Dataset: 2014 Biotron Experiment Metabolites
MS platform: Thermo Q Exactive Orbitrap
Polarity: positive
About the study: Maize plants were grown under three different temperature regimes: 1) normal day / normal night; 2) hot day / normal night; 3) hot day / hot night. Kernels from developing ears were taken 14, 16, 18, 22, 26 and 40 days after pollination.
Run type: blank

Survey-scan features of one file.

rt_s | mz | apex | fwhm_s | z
156 | 235.962 | 3.2e4 | 4 | -
156 | 142.966 | 2.8e4 | 3 | -
157 | 159.947 | 1.0e5 | 14 | -
157 | 118.929 | 5.8e4 | 16 | -
157 | 141.941 | 5.2e4 | 7 | -
157 | 180.943 | 4.2e4 | 19 | -
157 | 189.969 | 4.0e4 | 5 | -
157 | 139.112 | 3.5e4 | 4 | -
157 | 160.024 | 8.4e4 | 8 | -
157 | 182.937 | 4.8e4 | 34 | -
157 | 107.951 | 3.9e4 | 6 | -
157 | 124.051 | 3.0e4 | 2 | -
158 | 138.480 | 3.7e4 | 5 | -
158 | 154.967 | 3.5e4 | 2 | -
158 | 144.102 | 3.5e4 | 5 | -
158 | 202.980 | 3.7e4 | 6 | -
158 | 203.981 | 3.2e4 | 3 | -
158 | 171.960 | 3.1e4 | 3 | -
158 | 145.961 | 3.0e4 | 4 | -
158 | 214.090 | 2.9e4 | 3 | -
159 | 137.060 | 4.2e4 | 7 | -
159 | 121.038 | 3.8e4 | 17 | -
159 | 276.897 | 3.6e4 | 5 | -
159 | 100.076 | 3.5e4 | 4 | -
159 | 131.046 | 3.4e4 | 2 | -
159 | 160.013 | 3.2e4 | 2 | -
159 | 152.071 | 2.9e4 | 2 | -
159 | 132.066 | 4.0e4 | 9 | -
159 | 202.936 | 3.4e4 | 3 | -
159 | 187.985 | 3.3e4 | 5 | -
159 | 75.056 | 3.3e4 | 3 | -
159 | 152.092 | 3.1e4 | 2 | -
159 | 168.025 | 4.2e4 | 5 | -
159 | 281.876 | 3.6e4 | 5 | -
159 | 215.923 | 3.4e4 | 2 | -
160 | 116.972 | 3.8e4 | 15 | -
160 | 108.914 | 3.3e4 | 3 | -
160 | 146.082 | 4.5e4 | 57 | -
160 | 89.060 | 4.3e4 | 7 | -
160 | 158.045 | 3.6e4 | 5 | -
160 | 142.956 | 3.6e4 | 5 | -
160 | 189.969 | 3.5e4 | 3 | -
161 | 144.982 | 4.8e4 | 9 | -
161 | 282.911 | 4.4e4 | 6 | -
161 | 120.941 | 3.0e4 | 3 | -
161 | 183.985 | 1.2e5 | 11 | -
161 | 90.513 | 4.7e4 | 6 | -
161 | 128.107 | 4.4e4 | 4 | -
161 | 183.102 | 4.2e4 | 4 | -
161 | 163.133 | 4.2e4 | 9 | -
161 | 131.045 | 3.9e4 | 6 | -
161 | 108.056 | 3.5e4 | 5 | -
161 | 160.097 | 3.3e4 | 4 | -
161 | 140.011 | 3.2e4 | 2 | -
161 | 231.934 | 2.8e4 | 2 | -
162 | 141.940 | 3.9e4 | 2 | -
162 | 238.902 | 3.2e4 | 4 | -
162 | 323.888 | 2.8e4 | 2 | -
162 | 100.051 | 4.4e4 | 6 | -
162 | 214.107 | 4.8e4 | 74 | -
162 | 210.950 | 4.4e4 | 15 | -
162 | 182.045 | 4.2e4 | 10 | -
162 | 107.071 | 3.6e4 | 1 | -
163 | 176.092 | 3.5e4 | 5 | -
163 | 240.939 | 3.5e4 | 3 | -
163 | 180.943 | 3.5e4 | 4 | -
163 | 171.959 | 3.2e4 | 3 | -
163 | 190.029 | 3.6e4 | 2 | -
163 | 140.002 | 3.6e4 | 9 | -
163 | 114.029 | 3.5e4 | 3 | -
163 | 172.097 | 3.1e4 | 3 | -
163 | 98.956 | 2.9e4 | 4 | -
163 | 255.232 | 2.9e4 | 3 | -
163 | 159.991 | 9.4e4 | 6 | -
163 | 144.982 | 5.1e4 | 11 | -
163 | 153.055 | 4.4e4 | 14 | -
163 | 202.936 | 4.1e4 | 3 | -
163 | 220.935 | 3.8e4 | 23 | -
163 | 215.923 | 3.7e4 | 2 | -
163 | 185.154 | 3.6e4 | 7 | -
163 | 226.975 | 3.6e4 | 12 | -
164 | 159.916 | 9.5e4 | 6 | -
164 | 136.911 | 5.7e4 | 16 | -
164 | 139.112 | 3.4e4 | 2 | -
164 | 288.891 | 3.5e4 | 6 | -
164 | 185.081 | 3.0e4 | 6 | -
164 | 194.949 | 3.0e4 | 2 | -
165 | 160.012 | 3.3e4 | 8 | -
165 | 100.034 | 8.2e4 | 17 | -
165 | 188.458 | 4.7e4 | 9 | -
165 | 119.034 | 4.1e4 | 6 | -
165 | 135.969 | 3.8e4 | 10 | -
165 | 228.007 | 3.6e4 | 4 | -
165 | 151.018 | 3.2e4 | 3 | -
165 | 144.102 | 3.0e4 | 4 | -
165 | 146.944 | 5.1e4 | 14 | -
165 | 128.046 | 4.8e4 | 61 | -
165 | 151.983 | 4.0e4 | 5 | -
165 | 185.117 | 3.8e4 | 11 | -
165 | 174.989 | 3.8e4 | 3 | -
166 | 183.985 | 1.2e5 | 4 | -
166 | 142.978 | 4.3e4 | 11 | -
166 | 193.131 | 3.5e4 | 3 | -
166 | 191.935 | 3.4e4 | 9 | -
166 | 116.108 | 4.4e4 | 16 | -
166 | 151.938 | 3.9e4 | 33 | -
166 | 281.876 | 3.7e4 | 5 | -
166 | 145.961 | 3.6e4 | 4 | -
166 | 168.025 | 3.5e4 | 8 | -
166 | 185.983 | 3.5e4 | 14 | -
166 | 231.933 | 3.4e4 | 2 | -
166 | 111.040 | 1.3e5 | 3 | -
166 | 93.016 | 9.9e4 | 3 | -
166 | 91.028 | 7.7e4 | 18 | -
166 | 198.978 | 4.2e4 | 9 | -
166 | 142.956 | 3.8e4 | 4 | -
166 | 117.066 | 3.8e4 | 15 | -
166 | 255.232 | 3.4e4 | 3 | -
166 | 140.011 | 3.3e4 | 12 | -
166 | 144.992 | 3.1e4 | 4 | -
167 | 108.914 | 4.4e4 | 8 | -
167 | 158.045 | 3.3e4 | 5 | -
167 | 139.051 | 3.2e4 | 4 | -
167 | 295.878 | 3.1e4 | 8 | -
167 | 140.082 | 3.8e4 | 10 | -
167 | 126.973 | 3.7e4 | 9 | -
167 | 89.060 | 3.2e4 | 6 | -
167 | 117.103 | 3.1e4 | 6 | -
167 | 110.009 | 2.9e4 | 4 | -
168 | 162.968 | 4.2e4 | 50 | -
168 | 235.962 | 2.6e4 | 2 | -
168 | 160.022 | 1.0e5 | 10 | -
168 | 304.893 | 4.7e4 | 13 | -
168 | 169.123 | 4.0e4 | 16 | -
168 | 101.024 | 3.7e4 | 3 | -
168 | 114.030 | 3.5e4 | 5 | -
168 | 232.929 | 3.3e4 | 10 | -
168 | 173.082 | 3.9e4 | 9 | -
168 | 174.113 | 3.8e4 | 12 | -
168 | 124.051 | 3.7e4 | 10 | -
168 | 98.061 | 3.3e4 | 3 | -
168 | 217.960 | 3.1e4 | 3 | -
169 | 139.112 | 3.4e4 | 5 | -
169 | 167.999 | 3.2e4 | 4 | -
169 | 180.943 | 3.0e4 | 2 | -
169 | 179.064 | 3.9e4 | 17 | -
169 | 195.005 | 3.6e4 | 8 | -
169 | 137.060 | 3.5e4 | 4 | -
169 | 256.909 | 2.9e4 | 2 | -
170 | 121.065 | 2.6e4 | 3 | -
170 | 157.456 | 4.0e4 | 4 | -
170 | 143.101 | 2.7e4 | 3 | -
171 | 152.092 | 3.0e4 | 7 | -
171 | 145.961 | 3.9e4 | 5 | -
171 | 108.056 | 3.6e4 | 3 | -
171 | 167.107 | 3.5e4 | 4 | -
172 | 132.066 | 3.7e4 | 3 | -
172 | 143.965 | 3.5e4 | 7 | -
172 | 121.038 | 3.5e4 | 4 | -
172 | 98.061 | 3.0e4 | 3 | -
172 | 142.086 | 4.6e4 | 64 | -
172 | 189.969 | 3.5e4 | 2 | -
172 | 114.030 | 3.4e4 | 7 | -
172 | 128.107 | 3.3e4 | 6 | -
172 | 191.935 | 3.6e4 | 5 | -
172 | 123.004 | 2.9e4 | 2 | -
173 | 146.958 | 3.4e4 | 7 | -
173 | 98.956 | 3.2e4 | 3 | -
173 | 235.962 | 3.0e4 | 4 | -
173 | 183.985 | 1.3e5 | 10 | -
173 | 187.985 | 3.5e4 | 7 | -
173 | 158.045 | 3.2e4 | 5 | -
173 | 163.133 | 3.0e4 | 6 | -
173 | 118.929 | 4.7e4 | 5 | -
174 | 194.949 | 4.2e4 | 6 | -
174 | 171.959 | 3.6e4 | 10 | -
174 | 182.979 | 9.2e4 | 11 | -
174 | 102.021 | 3.4e4 | 4 | -
174 | 185.117 | 3.1e4 | 4 | -
174 | 174.989 | 3.0e4 | 5 | -
174 | 146.082 | 4.4e4 | 16 | -
174 | 142.956 | 4.0e4 | 6 | -
174 | 116.108 | 4.0e4 | 17 | -
174 | 232.928 | 3.9e4 | 4 | -
174 | 118.964 | 3.7e4 | 3 | -
174 | 169.123 | 3.5e4 | 9 | -
174 | 139.112 | 3.2e4 | 3 | -
174 | 139.051 | 3.1e4 | 2 | -
175 | 281.876 | 4.0e4 | 10 | -
175 | 119.034 | 3.9e4 | 5 | -
175 | 185.154 | 3.6e4 | 4 | -
175 | 124.051 | 3.1e4 | 4 | -
175 | 131.930 | 3.1e4 | 7 | -
175 | 100.076 | 3.1e4 | 5 | -
175 | 172.995 | 3.0e4 | 9 | -
175 | 173.081 | 3.7e4 | 4 | -
175 | 166.050 | 3.1e4 | 2 | -
176 | 140.967 | 3.8e4 | 3 | -
176 | 255.232 | 3.5e4 | 8 | -
176 | 157.456 | 4.3e4 | 5 | -
176 | 202.144 | 3.5e4 | 3 | -
176 | 159.992 | 1.1e5 | 5 | -
176 | 118.957 | 5.4e4 | 10 | -
176 | 183.013 | 5.3e4 | 5 | -
176 | 140.071 | 4.4e4 | 7 | -
176 | 143.101 | 4.0e4 | 5 | -
176 | 167.999 | 3.8e4 | 4 | -
176 | 144.982 | 3.1e4 | 4 | -
177 | 198.978 | 4.1e4 | 5 | -
177 | 128.107 | 3.4e4 | 6 | -
177 | 137.059 | 3.1e4 | 7 | -
177 | 202.936 | 3.9e4 | 10 | -
177 | 75.056 | 3.5e4 | 4 | -
177 | 193.974 | 2.9e4 | 3 | -
178 | 126.973 | 3.5e4 | 6 | -
178 | 152.092 | 3.2e4 | 3 | -
178 | 185.983 | 3.1e4 | 4 | -
178 | 100.051 | 3.6e4 | 4 | -
178 | 98.061 | 3.3e4 | 10 | -
178 | 121.065 | 2.8e4 | 3 | -
178 | 116.986 | 2.7e4 | 2 | -
179 | 149.118 | 4.7e4 | 18 | -
179 | 142.956 | 4.4e4 | 5 | -
179 | 153.055 | 4.4e4 | 17 | -
179 | 208.005 | 4.0e4 | 12 | -
179 | 189.969 | 3.6e4 | 4 | -
179 | 151.961 | 3.2e4 | 4 | -
179 | 146.020 | 2.6e4 | 4 | -
179 | 148.944 | 3.3e4 | 2 | -
180 | 116.972 | 3.3e4 | 2 | -
180 | 140.082 | 3.2e4 | 4 | -
180 | 137.060 | 3.1e4 | 2 | -
180 | 134.072 | 3.0e4 | 4 | -
181 | 107.071 | 4.2e4 | 20 | -
181 | 187.985 | 3.8e4 | 5 | -
181 | 295.878 | 3.3e4 | 2 | -
181 | 185.081 | 2.6e4 | 2 | -
181 | 240.939 | 4.0e4 | 25 | -
181 | 191.935 | 3.6e4 | 4 | -
181 | 144.982 | 3.4e4 | 4 | -
181 | 210.950 | 4.5e4 | 20 | -
181 | 182.045 | 3.8e4 | 10 | -
181 | 144.102 | 3.4e4 | 4 | -
182 | 141.940 | 5.5e4 | 8 | -
182 | 119.034 | 4.0e4 | 7 | -
182 | 154.967 | 4.0e4 | 3 | -
182 | 166.050 | 3.8e4 | 5 | -
182 | 143.101 | 3.7e4 | 5 | -
182 | 128.035 | 3.1e4 | 6 | -
182 | 232.928 | 3.9e4 | 5 | -
182 | 148.039 | 3.0e4 | 5 | -
182 | 98.956 | 3.0e4 | 5 | -
183 | 159.991 | 1.1e5 | 7 | -
183 | 160.025 | 8.8e4 | 5 | -
183 | 136.936 | 5.6e4 | 14 | -
183 | 118.929 | 5.2e4 | 8 | -
183 | 144.982 | 4.4e4 | 13 | -
183 | 144.992 | 4.1e4 | 10 | -
183 | 195.006 | 3.6e4 | 3 | -
183 | 255.232 | 3.2e4 | 4 | -
183 | 198.978 | 3.1e4 | 3 | -
183 | 167.107 | 3.0e4 | 2 | -
183 | 179.493 | 2.9e4 | 2 | -
183 | 131.930 | 2.9e4 | 1 | -
183 | 159.947 | 1.1e5 | 25 | -
183 | 136.971 | 5.0e4 | 7 | -
183 | 118.957 | 4.5e4 | 7 | -
183 | 231.933 | 4.2e4 | 7 | -
183 | 139.050 | 3.0e4 | 5 | -
183 | 185.983 | 3.9e4 | 5 | -
183 | 132.066 | 3.3e4 | 4 | -
184 | 142.978 | 4.3e4 | 11 | -
184 | 185.154 | 3.5e4 | 10 | -
184 | 189.969 | 3.4e4 | 2 | -
184 | 323.888 | 3.2e4 | 3 | -
184 | 176.092 | 3.8e4 | 22 | -
184 | 143.965 | 3.6e4 | 8 | -
184 | 288.891 | 3.6e4 | 11 | -
184 | 108.914 | 3.4e4 | 3 | -
184 | 140.011 | 3.3e4 | 3 | -
184 | 151.961 | 3.1e4 | 2 | -
184 | 228.942 | 2.5e4 | 4 | -
184 | 163.133 | 4.0e4 | 11 | -
184 | 179.064 | 3.2e4 | 4 | -
184 | 104.009 | 3.2e4 | 4 | -
185 | 194.949 | 3.9e4 | 2 | -
185 | 123.004 | 3.3e4 | 14 | -
185 | 160.012 | 3.1e4 | 5 | -
185 | 153.055 | 3.9e4 | 4 | -
185 | 141.066 | 3.5e4 | 3 | -
185 | 111.040 | 1.2e5 | 2 | -
185 | 102.021 | 6.9e4 | 9 | -
185 | 93.016 | 6.2e4 | 3 | -
185 | 108.571 | 5.2e4 | 8 | -
185 | 108.056 | 4.3e4 | 7 | -
185 | 90.513 | 4.1e4 | 3 | -
185 | 137.059 | 3.7e4 | 5 | -
185 | 131.045 | 3.4e4 | 5 | -
185 | 140.082 | 3.3e4 | 4 | -
185 | 166.050 | 3.1e4 | 5 | -
186 | 159.915 | 9.7e4 | 13 | -
186 | 173.081 | 3.7e4 | 15 | -
186 | 214.090 | 3.1e4 | 7 | -
187 | 117.066 | 4.6e4 | 17 | -
187 | 158.045 | 3.6e4 | 7 | -
187 | 159.926 | 3.5e4 | 2 | -
187 | 110.009 | 3.4e4 | 5 | -
187 | 217.920 | 3.5e4 | 4 | -
187 | 152.071 | 3.2e4 | 2 | -
188 | 183.985 | 1.2e5 | 5 | -
188 | 202.936 | 3.4e4 | 7 | -
188 | 295.878 | 3.4e4 | 6 | -
188 | 151.961 | 3.1e4 | 4 | -
188 | 224.988 | 4.0e4 | 5 | -
188 | 220.935 | 3.9e4 | 8 | -
188 | 198.978 | 3.6e4 | 6 | -
188 | 159.138 | 3.3e4 | 3 | -
188 | 185.983 | 3.2e4 | 4 | -
188 | 189.969 | 3.2e4 | 3 | -
188 | 167.999 | 2.9e4 | 5 | -
189 | 134.072 | 3.6e4 | 4 | -
189 | 95.061 | 3.5e4 | 3 | -
189 | 139.050 | 3.2e4 | 5 | -
189 | 107.071 | 3.1e4 | 3 | -
189 | 114.030 | 3.1e4 | 4 | -
189 | 111.081 | 3.0e4 | 5 | -
189 | 172.995 | 2.7e4 | 3 | -
189 | 85.066 | 3.6e4 | 7 | -
189 | 139.112 | 2.8e4 | 3 | -
190 | 128.035 | 3.7e4 | 19 | -
190 | 131.930 | 3.5e4 | 6 | -
190 | 137.060 | 3.4e4 | 4 | -
190 | 108.914 | 4.4e4 | 7 | -
190 | 210.950 | 4.0e4 | 13 | -
191 | 153.055 | 4.0e4 | 6 | -
191 | 141.066 | 3.7e4 | 6 | -
191 | 120.941 | 3.0e4 | 2 | -
191 | 194.949 | 3.9e4 | 3 | -
191 | 168.025 | 2.9e4 | 3 | -
191 | 134.997 | 2.9e4 | 3 | -
191 | 159.916 | 9.9e4 | 8 | -
191 | 100.034 | 5.2e4 | 31 | -
191 | 142.978 | 4.0e4 | 20 | -
191 | 143.965 | 3.9e4 | 3 | -
191 | 140.011 | 3.5e4 | 12 | -
191 | 108.056 | 3.2e4 | 5 | -
191 | 167.990 | 3.2e4 | 2 | -
191 | 144.102 | 3.0e4 | 6 | -
191 | 160.986 | 2.8e4 | 4 | -
192 | 115.980 | 3.4e4 | 3 | -
192 | 228.008 | 2.9e4 | 2 | -
192 | 182.045 | 4.3e4 | 23 | -
192 | 123.004 | 4.0e4 | 3 | -
192 | 183.102 | 2.7e4 | 2 | -
193 | 126.972 | 3.7e4 | 8 | -
193 | 170.979 | 3.7e4 | 3 | -
193 | 110.009 | 3.2e4 | 2 | -
193 | 188.458 | 4.6e4 | 9 | -
193 | 89.060 | 3.5e4 | 13 | -
193 | 121.038 | 3.5e4 | 18 | -
193 | 148.943 | 2.9e4 | 3 | -
193 | 145.990 | 2.7e4 | 2 | -
193 | 141.940 | 5.1e4 | 10 | -
193 | 128.046 | 4.1e4 | 6 | -
193 | 128.107 | 4.0e4 | 11 | -
193 | 220.935 | 3.9e4 | 3 | -
193 | 253.951 | 3.6e4 | 17 | -
193 | 189.969 | 3.1e4 | 4 | -
193 | 120.941 | 3.1e4 | 2 | -
193 | 144.992 | 3.0e4 | 4 | -
194 | 176.092 | 4.0e4 | 3 | -
194 | 140.082 | 3.5e4 | 8 | -
194 | 191.935 | 3.4e4 | 22 | -
194 | 159.947 | 1.0e5 | 9 | -
194 | 136.936 | 5.7e4 | 9 | -
194 | 185.154 | 4.1e4 | 5 | -
194 | 255.232 | 3.5e4 | 5 | -
194 | 160.013 | 2.9e4 | 3 | -
194 | 234.930 | 5.1e4 | 7 | -
194 | 146.944 | 4.3e4 | 12 | -
195 | 117.092 | 3.7e4 | 4 | -
195 | 167.990 | 3.2e4 | 4 | -
195 | 160.097 | 2.8e4 | 3 | -
195 | 159.991 | 1.0e5 | 16 | -
195 | 108.571 | 4.2e4 | 13 | -
195 | 116.995 | 2.9e4 | 3 | -
196 | 183.985 | 1.1e5 | 5 | -
196 | 159.916 | 9.2e4 | 5 | -
196 | 151.961 | 4.0e4 | 9 | -
196 | 215.923 | 3.7e4 | 5 | -
196 | 153.054 | 3.6e4 | 4 | -
196 | 107.071 | 3.6e4 | 3 | -
196 | 152.092 | 3.2e4 | 2 | -
196 | 134.997 | 2.9e4 | 3 | -
196 | 238.902 | 3.7e4 | 7 | -
196 | 100.051 | 3.5e4 | 3 | -
196 | 118.929 | 5.0e4 | 12 | -
196 | 202.980 | 4.1e4 | 38 | -
197 | 198.978 | 3.3e4 | 7 | -
197 | 185.983 | 2.9e4 | 7 | -
